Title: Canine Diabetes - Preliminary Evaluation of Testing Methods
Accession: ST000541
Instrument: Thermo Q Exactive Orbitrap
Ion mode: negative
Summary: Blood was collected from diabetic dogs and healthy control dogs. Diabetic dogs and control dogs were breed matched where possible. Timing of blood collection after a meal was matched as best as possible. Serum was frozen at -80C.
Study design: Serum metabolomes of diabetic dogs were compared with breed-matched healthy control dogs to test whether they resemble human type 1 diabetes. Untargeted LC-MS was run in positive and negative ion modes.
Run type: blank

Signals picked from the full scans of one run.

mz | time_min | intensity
330.9235 | 0.62 | 4.4e4
328.9074 | 0.62 | 4.4e4
300.9027 | 0.62 | 4.1e4
189.9993 | 0.62 | 3.9e4
92.9277 | 0.62 | 3.3e4
530.8803 | 0.63 | 6.2e4
396.8949 | 0.63 | 3.6e4
182.9211 | 0.63 | 3.5e4
642.8569 | 0.63 | 3.4e4
229.9915 | 0.63 | 3.0e4
456.8578 | 0.63 | 2.5e4
166.9079 | 0.63 | 2.4e4
154.9282 | 0.63 | 2.4e4
125.8998 | 0.63 | 1.0e5
440.8851 | 0.63 | 6.5e4
238.9135 | 0.63 | 5.6e4
374.8877 | 0.63 | 3.9e4
368.8898 | 0.63 | 3.0e4
276.9341 | 0.63 | 2.8e4
436.8775 | 0.63 | 2.6e4
442.8688 | 0.63 | 2.4e4
121.9860 | 0.63 | 2.4e4
127.8973 | 0.63 | 2.3e4
358.9477 | 0.64 | 9.5e4
280.9060 | 0.64 | 7.6e4
230.9757 | 0.64 | 5.9e4
214.9340 | 0.64 | 4.6e4
528.8507 | 0.64 | 2.8e4
214.8325 | 0.64 | 2.6e4
376.9031 | 0.64 | 1.6e5
172.9701 | 0.64 | 1.3e5
244.9290 | 0.64 | 1.0e5
211.9811 | 0.64 | 9.5e4
470.9256 | 0.64 | 7.0e4
670.8536 | 0.64 | 6.0e4
250.9422 | 0.64 | 5.3e4
362.9196 | 0.64 | 5.0e4
206.9522 | 0.64 | 4.9e4
182.9772 | 0.64 | 4.5e4
508.8699 | 0.64 | 4.5e4
644.8344 | 0.64 | 3.5e4
294.9538 | 0.64 | 2.7e4
267.9686 | 0.64 | 2.5e4
253.9897 | 0.64 | 2.5e4
292.9512 | 0.64 | 1.5e5
116.9344 | 0.64 | 1.2e5
380.9296 | 0.64 | 1.2e5
490.8661 | 0.64 | 1.2e5
184.9702 | 0.64 | 1.1e5
378.8882 | 0.64 | 1.1e5
514.8598 | 0.64 | 1.0e5
512.8791 | 0.64 | 9.7e4
652.8542 | 0.64 | 9.0e4
720.8421 | 0.64 | 7.2e4
372.8919 | 0.64 | 6.6e4
790.8433 | 0.64 | 6.1e4
322.9138 | 0.64 | 5.5e4
858.8321 | 0.64 | 4.3e4
712.8215 | 0.64 | 3.4e4
274.9398 | 0.64 | 3.3e4
403.9157 | 0.64 | 3.2e4
856.8175 | 0.64 | 3.1e4
323.9582 | 0.64 | 3.1e4
97.0116 | 0.64 | 3.0e4
289.9506 | 0.64 | 2.7e4
600.8411 | 0.64 | 2.7e4
342.9521 | 0.64 | 2.6e4
504.8641 | 0.64 | 2.4e4
171.0024 | 0.64 | 2.4e4
584.8659 | 0.65 | 1.5e5
170.9443 | 0.65 | 1.5e5
446.8752 | 0.65 | 1.5e5
442.8972 | 0.65 | 1.5e5
654.8693 | 0.65 | 1.4e5
724.8731 | 0.65 | 1.4e5
330.9061 | 0.65 | 1.3e5
722.8568 | 0.65 | 9.2e4
792.8588 | 0.65 | 9.1e4
578.8705 | 0.65 | 8.3e4
760.8522 | 0.65 | 7.5e4
558.8858 | 0.65 | 6.6e4
582.8479 | 0.65 | 5.9e4
646.8551 | 0.65 | 5.8e4
782.8315 | 0.65 | 5.7e4
370.8750 | 0.65 | 5.2e4
670.8480 | 0.65 | 4.8e4
788.8302 | 0.65 | 4.3e4
860.8466 | 0.65 | 4.1e4
445.8683 | 0.65 | 4.1e4
738.8307 | 0.65 | 4.0e4
113.9808 | 0.65 | 3.7e4
650.8331 | 0.65 | 3.3e4
368.9613 | 0.65 | 3.3e4
300.9739 | 0.65 | 3.3e4
470.8955 | 0.65 | 3.3e4
786.8174 | 0.65 | 3.2e4
574.8416 | 0.65 | 3.1e4
926.8183 | 0.65 | 3.1e4
390.9016 | 0.65 | 3.1e4
804.8099 | 0.65 | 3.0e4
